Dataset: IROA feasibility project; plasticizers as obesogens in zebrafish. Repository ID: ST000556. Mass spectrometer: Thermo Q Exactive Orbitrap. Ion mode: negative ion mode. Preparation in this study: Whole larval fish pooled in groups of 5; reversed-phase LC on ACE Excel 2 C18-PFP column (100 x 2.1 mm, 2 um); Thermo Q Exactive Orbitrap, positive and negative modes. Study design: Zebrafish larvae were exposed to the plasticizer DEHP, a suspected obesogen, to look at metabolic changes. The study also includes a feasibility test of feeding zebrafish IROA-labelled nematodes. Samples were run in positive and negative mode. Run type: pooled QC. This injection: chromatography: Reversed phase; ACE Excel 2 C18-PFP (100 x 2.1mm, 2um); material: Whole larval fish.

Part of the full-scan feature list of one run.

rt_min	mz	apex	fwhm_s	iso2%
2.32	116.986	4.2e4	3	-
2.32	144.976	2.5e4	5	-
2.32	308.930	1.8e4	2	-
2.33	198.894	2.3e4	2	-
2.33	254.884	1.5e4	2	-
2.33	88.901	7.4e4	2	-
2.33	89.077	5.1e4	2	-
2.33	256.902	1.9e4	3	-
2.34	100.988	7.2e4	4	-
2.34	211.981	1.5e4	3	-
2.35	160.842	1.5e4	2	-
2.35	440.885	1.7e4	4	-
2.35	179.029	1.6e4	2	-
2.37	238.878	2.1e4	2	-
2.37	352.931	1.6e4	2	-
2.37	238.891	4.3e4	397	-
2.37	318.829	1.6e4	1	-
2.37	102.948	1.6e4	2	-
2.38	100.988	6.3e4	6	-
2.38	374.912	2.1e4	2	-
2.38	246.971	2.3e4	11	-
2.38	197.940	1.5e4	1	-
2.39	88.899	1.3e5	1	-
2.39	157.979	1.8e4	2	-
2.40	302.898	1.7e4	2	-
2.41	150.962	2.4e4	5	-
2.41	308.914	2.0e4	1	-
2.42	180.999	1.8e4	4	-
2.42	198.894	1.9e4	7	-
2.43	121.030	2.7e4	4	-
2.44	116.986	4.3e4	1	-
2.45	146.010	1.6e4	1	-
2.47	216.939	1.8e4	2	-
2.48	128.959	1.5e4	4	-
2.48	88.901	1.0e5	1	-
2.49	89.076	9.9e4	2	-
2.49	100.988	6.7e4	2	-
2.50	219.893	1.7e4	4	-
2.50	344.880	1.7e4	5	-
2.51	146.966	1.6e4	10	-
2.51	140.150	7.5e4	4	-
2.51	208.137	3.3e4	3	-
2.51	270.108	2.8e4	3	-
2.52	248.960	2.8e4	5	-
2.52	124.991	1.6e4	1	-
2.53	88.899	1.2e5	2	-
2.53	117.019	1.6e4	2	-
2.54	100.988	6.3e4	3	-
2.54	334.053	2.0e4	3	-
2.54	127.015	1.5e4	4	-
2.54	97.004	1.5e4	2	-
2.54	310.056	2.0e4	1	-
2.54	130.087	6.7e4	4	-
2.54	89.077	4.0e4	2	-
2.55	100.988	6.8e4	7	-
2.55	115.999	2.0e4	7	-
2.55	204.095	7.2e4	5	-
2.55	272.082	1.6e4	2	-
2.55	260.046	2.8e4	3	-
2.55	231.978	2.6e4	3	-
2.55	160.842	2.1e4	3	-
2.55	290.045	1.5e4	3	-
2.56	148.955	5.1e4	14	-
2.56	221.941	4.0e4	8	-
2.56	198.074	2.6e4	3	-
2.56	238.878	2.0e4	1	-
2.57	266.065	6.7e4	4	-
2.57	282.037	1.9e4	3	-
2.57	119.947	1.8e4	3	-
2.57	208.947	3.5e4	11	-
2.57	120.002	2.6e4	1	-
2.57	212.966	1.9e4	3	-
2.58	136.932	1.8e4	2	-
2.58	149.009	1.9e4	2	-
2.59	89.077	3.3e4	2	-
2.60	238.878	2.2e4	2	-
2.60	440.886	1.6e4	2	-
2.61	242.906	1.8e4	3	-
2.61	117.115	1.6e4	2	-
2.62	100.985	2.0e4	4	-
2.62	144.945	1.7e4	2	-
2.63	418.904	1.1e5	224	-
2.63	88.901	1.2e5	3	-
2.63	231.956	1.5e4	3	-
2.64	226.928	1.6e4	1	-
2.64	197.940	1.6e4	1	-
2.65	89.075	1.4e5	1	-
2.65	352.931	1.7e4	3	-
2.66	100.988	7.1e4	10	-
2.66	118.987	4.6e4	213	-
2.66	310.932	1.7e4	3	-
2.67	229.963	1.6e4	2	-
2.69	256.902	1.7e4	2	-
2.70	89.075	1.4e5	3	-
2.70	88.899	1.3e5	2	-
2.71	160.918	1.9e4	2	-
2.71	328.907	2.9e4	3	-
2.72	116.986	3.7e4	4	-
2.72	208.917	2.6e4	11	-
2.74	112.989	2.1e4	4	-
2.74	310.917	1.6e4	2	-
2.77	148.944	1.6e4	4	-
2.77	88.901	1.3e5	2	-
2.77	374.912	2.4e4	4	-
2.78	88.899	1.1e5	2	-
2.78	144.945	2.3e4	3	-
2.79	89.076	1.1e5	2	-
2.79	308.914	2.1e4	3	-
2.79	144.976	2.7e4	14	-
2.80	238.878	1.9e4	3	-
2.80	536.897	1.5e4	2	-
2.81	160.918	2.1e4	2	-
2.83	100.988	6.3e4	1	-
2.84	100.985	2.1e4	4	-
2.85	88.901	8.6e4	2	-
2.86	180.999	1.8e4	2	-
2.86	263.939	1.7e4	3	-
2.86	100.988	6.5e4	2	-
2.86	308.930	2.1e4	3	-
2.86	128.035	1.6e4	2	-
2.87	330.922	1.7e4	2	-
2.87	88.899	9.5e4	2	-
2.87	198.894	2.3e4	3	-
2.87	256.902	2.0e4	2	-
2.87	344.879	1.8e4	1	-
2.88	127.015	1.5e4	2	-
2.89	102.020	1.6e4	2	-
2.90	230.976	1.5e4	2	-
2.90	102.949	1.5e4	2	-
2.90	100.988	6.9e4	2	-
2.92	82.971	1.7e4	2	-
2.92	137.036	2.9e4	3	-
2.93	229.963	1.7e4	2	-
2.93	88.901	5.9e4	3	-
2.95	230.976	1.6e4	1	-
2.96	100.988	8.1e4	5	-
2.96	238.877	2.4e4	2	-
2.97	222.947	2.6e4	10	-
2.98	198.894	2.0e4	4	-
2.98	127.999	1.5e4	2	-
2.98	89.077	4.4e4	3	-
2.99	120.002	2.1e4	1	-
2.99	180.999	1.9e4	3	-
2.99	290.933	1.6e4	1	-
3.00	256.902	1.7e4	2	-
3.01	330.923	1.6e4	3	-
3.01	302.899	1.8e4	5	-
3.02	219.949	1.5e4	3	-
3.04	92.007	5.7e4	1	-
3.05	100.988	6.7e4	2	-
3.05	88.902	6.6e4	2	-
3.06	259.876	3.5e4	6	-
3.06	116.850	1.5e4	1	-
3.07	308.930	1.8e4	8	-
3.07	112.989	1.7e4	2	-
3.08	340.938	2.3e4	4	-
3.09	89.011	1.2e5	1	-
3.09	89.076	8.9e4	1	-
3.09	246.944	2.6e4	9	-
3.09	256.903	2.0e4	2	-
3.09	100.988	6.9e4	3	-
3.10	198.894	2.2e4	4	-
3.10	114.990	1.5e4	1	-
3.11	100.988	5.4e4	1	-
3.13	100.988	7.0e4	2	-
3.13	446.901	1.6e4	3	-
3.14	212.966	1.6e4	1	-
3.14	179.029	2.2e4	3	-
3.15	88.899	9.8e4	3	-
3.15	144.945	1.9e4	1	-
3.15	116.986	4.2e4	2	-
3.15	134.036	2.5e4	4	-
3.16	88.901	1.1e5	1	-
3.16	188.913	6.8e4	241	-
3.16	180.041	1.6e4	3	-
3.16	111.020	1.5e4	5	-
3.16	181.045	1.5e4	2	-
3.17	89.024	2.8e4	6	-
3.17	88.899	7.3e4	1	-
3.18	180.999	2.0e4	2	-
3.18	197.940	1.5e4	4	-
3.18	286.934	1.6e4	1	-
3.19	148.944	1.7e4	3	-
3.20	89.075	1.2e5	1	-
3.20	112.989	1.8e4	2	-
3.20	88.901	7.6e4	2	-
3.20	176.961	2.8e4	53	-
3.20	101.007	1.5e4	2	-
3.21	419.906	1.5e4	12	-
3.21	238.878	2.2e4	2	-
3.22	89.075	1.2e5	2	-
3.22	219.893	2.2e4	1	-
3.23	88.899	1.2e5	2	-
3.23	146.946	5.2e4	274	-
3.24	440.884	1.8e4	3	-
3.24	149.009	1.5e4	3	-
3.24	352.931	1.8e4	3	-
3.25	184.970	2.3e4	3	-
3.25	330.922	2.0e4	2	-
3.26	203.983	1.7e4	2	-
3.26	136.932	1.6e4	2	-
3.27	313.946	1.6e4	4	-
3.28	530.880	2.3e4	5	-
3.28	229.963	1.6e4	4	-
3.28	100.988	7.4e4	10	-
3.28	89.075	1.4e5	2	-
3.28	88.899	1.2e5	2	-
3.29	88.901	8.9e4	4	-
3.30	116.986	4.1e4	5	-
3.30	112.989	2.3e4	5	-
3.30	242.907	1.5e4	4	-
3.31	201.968	9.1e4	256	-
3.31	284.918	4.5e4	71	-
3.32	172.970	3.5e4	56	-
3.32	89.075	1.0e5	2	-
3.32	196.941	2.0e4	2	-
3.34	352.931	1.7e4	1	-
3.34	302.899	1.6e4	6	-
3.35	100.988	6.8e4	2	-
3.35	258.971	1.5e4	2	-
3.37	196.941	2.0e4	1	-
3.37	101.007	1.6e4	5	-
3.38	114.984	1.8e4	2	-
3.38	89.076	7.7e4	3	-
3.39	88.902	5.5e4	2	-
3.39	116.986	4.5e4	2	-
3.39	88.899	1.3e5	2	-
3.39	322.062	2.7e4	5	-
3.40	222.936	2.7e4	12	-
3.40	246.970	2.4e4	13	-
3.40	160.918	1.8e4	2	-
3.40	115.015	1.8e4	3	-
3.40	360.034	2.6e4	4	-
3.40	148.989	1.9e4	4	-
3.41	316.044	6.0e4	5	-
3.41	298.064	4.5e4	4	-
3.41	248.087	4.1e4	4	-
3.41	310.024	2.5e4	4	-
3.41	119.947	2.3e4	6	-
3.41	144.945	1.8e4	3	-
3.41	97.004	1.6e4	4	-
3.41	131.998	1.6e4	5	-
3.41	366.051	1.5e4	2	-
3.41	132.995	7.3e4	5	-
3.41	210.972	3.8e4	5	-
3.41	395.163	2.4e4	3	-
3.41	242.067	1.7e4	2	-
3.41	116.035	1.6e4	2	-
3.41	384.032	1.5e4	3	-
3.42	298.916	3.5e4	9	-
3.42	389.143	2.0e4	3	-
3.42	244.045	2.4e4	4	-
3.42	185.083	1.8e4	3	-
3.42	212.967	2.0e4	8	-
3.43	100.988	7.6e4	6	-
3.43	292.045	1.9e4	3	-
3.43	248.054	9.2e4	5	-
3.44	146.966	1.7e4	8	-
3.44	232.974	7.4e4	213	-
3.44	230.975	1.6e4	3	-
3.45	120.002	2.1e4	4	-
3.45	115.999	1.8e4	4	-
3.45	211.981	1.7e4	1	-
3.45	157.979	1.8e4	4	-
3.47	100.988	6.9e4	3	-
3.48	231.978	2.4e4	3	-
3.49	196.941	1.6e4	2	-
3.50	89.076	6.8e4	3	-
3.50	88.901	7.0e4	1	-
3.50	246.944	3.0e4	5	-
3.50	121.030	2.5e4	15	-
3.51	310.932	2.0e4	1	-
3.51	103.999	1.6e4	2	-
3.51	226.928	1.9e4	2	-
3.53	100.988	7.0e4	4	-
3.54	374.913	2.5e4	1	-
3.54	102.019	1.6e4	6	-
3.56	199.937	1.5e4	2	-
3.57	89.011	7.6e4	1	-
3.57	198.895	1.9e4	2	-
3.57	117.114	1.8e4	2	-
3.58	88.902	1.3e5	2	-
3.58	440.885	1.9e4	5	-
3.60	256.903	1.7e4	2	-
3.60	100.988	6.2e4	1	-
3.62	330.922	1.9e4	6	-
3.65	344.880	2.0e4	2	-
3.65	238.878	1.8e4	3	-
3.65	88.902	9.4e4	2	-
3.66	120.002	1.9e4	3	-
3.67	89.011	1.0e5	2	-
3.67	116.949	1.6e4	6	-
3.68	88.902	9.1e4	2	-
3.69	100.988	7.2e4	5	-
3.70	117.114	1.5e4	4	-
3.70	246.970	2.1e4	6	-
3.71	130.014	2.2e4	5	-
3.71	198.894	2.0e4	4	-
3.71	318.829	1.7e4	1	-
3.71	100.988	6.7e4	7	-
3.71	100.985	2.5e4	7	-
3.71	206.973	1.5e4	1	-
3.72	184.970	2.3e4	5	-
3.73	208.917	2.6e4	7	-
3.75	210.039	5.4e4	5	-
3.75	254.028	2.2e4	3	-
3.75	231.978	1.8e4	3	-
3.76	263.939	1.7e4	2	-
3.76	340.938	2.2e4	4	-
3.77	334.877	1.5e4	2	-
3.77	84.990	1.2e5	321	-
3.77	272.009	1.8e4	2	-
3.77	162.839	1.7e4	2	-
3.77	89.077	5.7e4	2	-
3.79	328.907	2.9e4	2	-
3.83	89.077	6.3e4	2	-
3.83	330.923	1.8e4	3	-
3.83	100.988	6.0e4	2	-
3.85	298.916	2.5e4	1	-
3.85	78.958	2.3e4	8	-
3.85	219.893	2.4e4	3	-
3.85	310.932	1.9e4	2	-
3.86	88.901	1.4e5	2	-
3.87	256.955	4.7e4	212	-
3.87	157.979	2.0e4	2	-
3.89	89.076	8.3e4	3	-
3.89	312.895	3.4e4	15	-
3.91	144.976	1.8e4	3	-
3.92	162.988	2.1e4	4	-
3.93	446.900	1.8e4	2	-
3.93	230.975	1.7e4	5	-
3.94	88.966	1.4e5	2	-
3.94	328.907	2.5e4	3	-
3.94	229.963	1.6e4	1	-
3.95	100.988	7.2e4	8	-
3.95	286.934	1.8e4	4	-
3.95	89.076	1.1e5	1	-
3.98	310.931	2.1e4	3	-
3.98	116.850	1.5e4	5	-
3.98	268.953	3.4e4	41	-
3.98	308.914	2.0e4	2	-
3.98	419.906	1.5e4	2	-
3.98	352.931	1.6e4	2	-
3.99	178.884	1.5e4	2	-
4.00	100.988	8.0e4	3	-
4.00	212.966	1.7e4	2	-
4.01	120.002	1.7e4	5	-
4.01	258.971	1.7e4	1	-
4.02	219.893	1.9e4	3	-
4.04	89.075	1.2e5	1	-
4.05	100.988	6.5e4	2	-
4.06	89.075	1.2e5	1	-
4.06	88.901	6.9e4	1	-
4.08	226.928	1.8e4	5	-
4.08	328.907	2.7e4	4	-
4.08	100.988	7.1e4	5	-
4.10	446.899	1.6e4	2	-
4.10	302.899	1.5e4	2	-
4.11	219.949	2.0e4	5	-
4.11	100.985	2.0e4	3	-
4.12	114.989	1.6e4	1	-
4.12	130.014	2.0e4	6	-
4.13	344.880	1.8e4	4	-
4.13	440.886	1.7e4	2	-
4.13	246.971	2.8e4	5	-
4.14	146.010	1.5e4	4	-
4.15	89.077	5.6e4	2	-
4.17	340.938	2.4e4	16	-
4.17	127.015	1.6e4	2	-
4.17	89.075	1.2e5	2	-
4.17	100.988	7.1e4	5	-
4.17	162.988	2.1e4	2	-
4.17	115.999	1.6e4	3	-
4.18	89.076	8.0e4	2	-
4.18	89.024	2.9e4	4	-
4.18	120.002	1.9e4	6	-
4.19	330.923	2.2e4	4	-
4.19	238.878	1.8e4	2	-
4.20	115.015	2.0e4	2	-
4.20	103.003	2.3e4	10	-
4.21	178.957	2.5e4	31	-
4.21	302.899	1.8e4	2	-
4.22	88.901	1.0e5	3	-
4.22	180.999	1.6e4	2	-
4.23	231.978	1.9e4	3	-
4.23	89.076	1.2e5	2	-
4.23	100.988	6.4e4	2	-
4.23	219.893	2.1e4	2	-
4.24	88.899	1.1e5	2	-
4.24	128.981	7.5e4	225	-
4.25	130.014	2.5e4	6	-
4.25	144.923	2.4e4	5	-
4.25	78.958	1.9e4	2	-
4.26	148.944	1.9e4	4	-
4.26	136.932	1.7e4	3	-
4.27	156.963	2.1e4	5	-
4.27	117.018	1.5e4	3	-
4.28	198.894	1.9e4	4	-
4.28	100.988	7.2e4	2	-
4.28	524.863	1.5e4	13	-
